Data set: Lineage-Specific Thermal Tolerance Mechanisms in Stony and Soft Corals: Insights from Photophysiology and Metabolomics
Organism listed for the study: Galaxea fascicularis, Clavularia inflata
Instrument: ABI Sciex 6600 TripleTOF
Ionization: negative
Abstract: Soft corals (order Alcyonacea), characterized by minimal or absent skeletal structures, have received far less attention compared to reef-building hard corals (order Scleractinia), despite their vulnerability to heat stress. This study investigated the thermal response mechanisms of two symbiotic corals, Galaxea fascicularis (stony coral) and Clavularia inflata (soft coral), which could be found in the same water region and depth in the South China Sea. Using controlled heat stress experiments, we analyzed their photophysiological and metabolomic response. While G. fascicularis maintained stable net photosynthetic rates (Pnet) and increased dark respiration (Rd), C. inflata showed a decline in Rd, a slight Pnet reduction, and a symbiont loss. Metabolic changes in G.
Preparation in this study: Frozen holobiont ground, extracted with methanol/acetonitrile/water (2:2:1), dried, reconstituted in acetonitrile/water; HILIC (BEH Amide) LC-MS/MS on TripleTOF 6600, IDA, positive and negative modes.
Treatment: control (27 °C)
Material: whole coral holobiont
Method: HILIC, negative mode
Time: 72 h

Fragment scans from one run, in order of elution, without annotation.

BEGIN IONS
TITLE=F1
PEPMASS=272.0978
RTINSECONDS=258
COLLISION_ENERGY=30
130.085 999
210.061 91
59.014 85
END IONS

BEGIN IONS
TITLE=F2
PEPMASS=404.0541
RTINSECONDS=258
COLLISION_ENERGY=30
61.988 999
157.062 707
END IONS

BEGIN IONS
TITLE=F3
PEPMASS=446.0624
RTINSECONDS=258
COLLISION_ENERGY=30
288.072 999
130.088 171
217.004 88
END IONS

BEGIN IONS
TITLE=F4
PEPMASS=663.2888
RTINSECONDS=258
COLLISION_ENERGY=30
663.284 999
435.252 755
END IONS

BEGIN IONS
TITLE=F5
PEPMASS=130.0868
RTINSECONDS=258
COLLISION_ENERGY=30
66.034 999
END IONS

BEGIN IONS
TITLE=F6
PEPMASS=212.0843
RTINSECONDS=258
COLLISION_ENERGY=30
130.088 999
125.020 242
84.081 133
125.030 121
83.000 99
170.017 94
124.015 60
END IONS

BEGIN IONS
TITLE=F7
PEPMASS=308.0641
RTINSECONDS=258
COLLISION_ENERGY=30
230.035 999
130.085 155
176.972 91
212.070 66
END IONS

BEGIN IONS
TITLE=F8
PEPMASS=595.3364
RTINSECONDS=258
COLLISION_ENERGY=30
412.251 999
258.185 371
568.340 73
296.175 53
END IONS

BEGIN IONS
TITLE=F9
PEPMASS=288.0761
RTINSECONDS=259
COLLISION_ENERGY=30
130.087 999
61.989 114
END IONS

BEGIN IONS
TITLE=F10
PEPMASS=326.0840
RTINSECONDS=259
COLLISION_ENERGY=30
140.020 999
195.063 844
239.051 799
113.075 332
157.061 122
74.025 101
178.034 78
61.989 77
41.998 76
162.052 75
127.962 66
246.005 61
END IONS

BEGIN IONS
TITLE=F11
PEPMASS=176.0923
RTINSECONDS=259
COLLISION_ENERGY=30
59.015 999
END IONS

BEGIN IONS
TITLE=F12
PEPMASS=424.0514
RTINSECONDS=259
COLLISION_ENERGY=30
113.069 999
END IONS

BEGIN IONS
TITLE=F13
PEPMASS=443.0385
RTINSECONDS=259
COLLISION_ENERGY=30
356.966 999
216.998 311
158.089 266
217.012 234
END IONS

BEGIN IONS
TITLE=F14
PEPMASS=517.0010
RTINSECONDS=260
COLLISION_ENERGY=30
217.000 999
374.985 423
358.992 143
223.065 90
END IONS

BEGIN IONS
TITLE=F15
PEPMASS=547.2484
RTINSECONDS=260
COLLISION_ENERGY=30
517.241 999
END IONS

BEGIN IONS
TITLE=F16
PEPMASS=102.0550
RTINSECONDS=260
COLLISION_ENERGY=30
42.000 999
END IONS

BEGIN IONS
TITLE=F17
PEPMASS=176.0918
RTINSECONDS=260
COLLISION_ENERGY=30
59.014 999
END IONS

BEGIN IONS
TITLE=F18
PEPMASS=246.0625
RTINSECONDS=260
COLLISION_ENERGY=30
130.082 999
142.964 465
END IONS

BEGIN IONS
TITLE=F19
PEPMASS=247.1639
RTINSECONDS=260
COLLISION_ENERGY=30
130.087 999
END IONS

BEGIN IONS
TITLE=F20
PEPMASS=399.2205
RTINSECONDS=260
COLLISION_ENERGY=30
258.176 999
399.216 745
355.009 703
217.001 550
159.007 470
114.053 398
127.053 280
59.014 96
END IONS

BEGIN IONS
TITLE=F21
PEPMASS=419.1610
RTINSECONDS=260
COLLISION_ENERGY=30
389.139 999
148.043 154
302.172 110
END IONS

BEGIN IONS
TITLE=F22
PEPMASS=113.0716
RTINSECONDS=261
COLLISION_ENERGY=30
41.998 999
67.002 140
END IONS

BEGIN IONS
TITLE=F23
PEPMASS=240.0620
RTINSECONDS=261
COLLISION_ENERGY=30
161.959 999
END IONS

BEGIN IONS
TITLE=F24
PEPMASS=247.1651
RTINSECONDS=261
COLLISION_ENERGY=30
130.087 999
END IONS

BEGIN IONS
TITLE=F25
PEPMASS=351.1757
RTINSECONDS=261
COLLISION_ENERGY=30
130.086 999
297.188 336
100.039 78
END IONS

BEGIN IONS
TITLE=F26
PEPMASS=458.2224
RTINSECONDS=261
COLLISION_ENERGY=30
428.209 999
200.122 390
428.221 342
414.244 281
200.103 234
440.220 232
428.232 228
297.118 143
130.080 126
428.251 114
END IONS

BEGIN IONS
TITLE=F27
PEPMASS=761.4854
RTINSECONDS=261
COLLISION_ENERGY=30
176.092 999
293.170 123
END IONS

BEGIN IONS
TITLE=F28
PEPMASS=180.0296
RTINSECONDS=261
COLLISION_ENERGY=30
61.990 999
60.995 466
62.996 237
END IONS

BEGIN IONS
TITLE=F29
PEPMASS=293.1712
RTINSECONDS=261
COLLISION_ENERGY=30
59.014 999
END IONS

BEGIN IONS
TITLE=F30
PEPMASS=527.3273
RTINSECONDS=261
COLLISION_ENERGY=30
176.092 999
59.014 418
END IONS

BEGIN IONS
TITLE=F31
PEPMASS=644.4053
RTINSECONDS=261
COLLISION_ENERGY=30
176.092 999
59.015 117
END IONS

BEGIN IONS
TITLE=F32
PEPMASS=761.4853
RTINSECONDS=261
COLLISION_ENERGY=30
176.092 999
293.170 158
59.015 42
END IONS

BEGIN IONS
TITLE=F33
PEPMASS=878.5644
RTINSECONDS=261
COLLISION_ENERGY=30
176.092 999
293.171 611
410.248 81
END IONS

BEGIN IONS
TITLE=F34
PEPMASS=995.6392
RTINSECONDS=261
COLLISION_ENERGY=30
527.329 999
176.092 721
293.170 701
410.250 181
644.406 133
761.510 47
END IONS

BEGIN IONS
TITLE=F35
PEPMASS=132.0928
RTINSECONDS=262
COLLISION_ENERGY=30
59.012 999
END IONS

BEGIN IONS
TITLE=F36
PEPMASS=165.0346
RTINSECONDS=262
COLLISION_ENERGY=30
79.956 999
END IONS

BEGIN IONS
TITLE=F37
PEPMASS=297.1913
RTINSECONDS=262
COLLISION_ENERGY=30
145.097 999
226.193 312
END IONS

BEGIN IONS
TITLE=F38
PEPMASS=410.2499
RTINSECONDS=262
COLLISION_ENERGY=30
59.013 999
176.094 157
176.079 47
130.089 41
END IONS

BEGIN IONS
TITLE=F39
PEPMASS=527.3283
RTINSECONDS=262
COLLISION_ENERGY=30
176.091 999
59.014 442
END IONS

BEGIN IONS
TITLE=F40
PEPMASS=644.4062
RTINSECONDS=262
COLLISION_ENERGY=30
176.093 999
59.014 125
END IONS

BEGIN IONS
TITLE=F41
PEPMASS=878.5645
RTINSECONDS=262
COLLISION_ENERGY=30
176.092 999
293.171 492
410.245 69
527.320 63
END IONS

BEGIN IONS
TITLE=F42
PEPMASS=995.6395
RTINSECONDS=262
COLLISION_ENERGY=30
527.327 999
176.091 744
293.171 557
644.402 203
410.247 163
END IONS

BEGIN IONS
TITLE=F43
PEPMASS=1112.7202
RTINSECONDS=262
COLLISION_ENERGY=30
527.321 999
644.407 533
761.481 340
176.091 205
293.173 186
878.565 71
410.243 59
761.525 43
END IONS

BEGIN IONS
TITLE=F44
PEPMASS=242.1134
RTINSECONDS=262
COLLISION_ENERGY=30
100.039 999
42.000 243
END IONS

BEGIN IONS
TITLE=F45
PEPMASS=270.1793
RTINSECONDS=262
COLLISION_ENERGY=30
126.057 999
END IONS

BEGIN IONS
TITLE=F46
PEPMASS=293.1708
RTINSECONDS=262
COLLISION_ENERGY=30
59.014 999
END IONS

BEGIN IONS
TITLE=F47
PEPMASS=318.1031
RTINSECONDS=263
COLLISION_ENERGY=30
59.014 999
201.023 434
157.035 214
END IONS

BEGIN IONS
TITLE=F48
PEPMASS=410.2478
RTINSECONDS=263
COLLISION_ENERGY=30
59.014 999
176.090 266
130.088 44
END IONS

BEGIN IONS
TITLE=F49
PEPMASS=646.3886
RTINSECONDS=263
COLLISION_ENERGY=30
178.070 999
176.089 410
178.089 130
60.995 51
178.099 43
END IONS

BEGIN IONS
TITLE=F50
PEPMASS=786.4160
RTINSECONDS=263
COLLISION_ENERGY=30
201.030 999
318.103 234
318.113 64
END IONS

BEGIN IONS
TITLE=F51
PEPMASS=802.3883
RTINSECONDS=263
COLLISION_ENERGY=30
217.003 999
334.082 156
END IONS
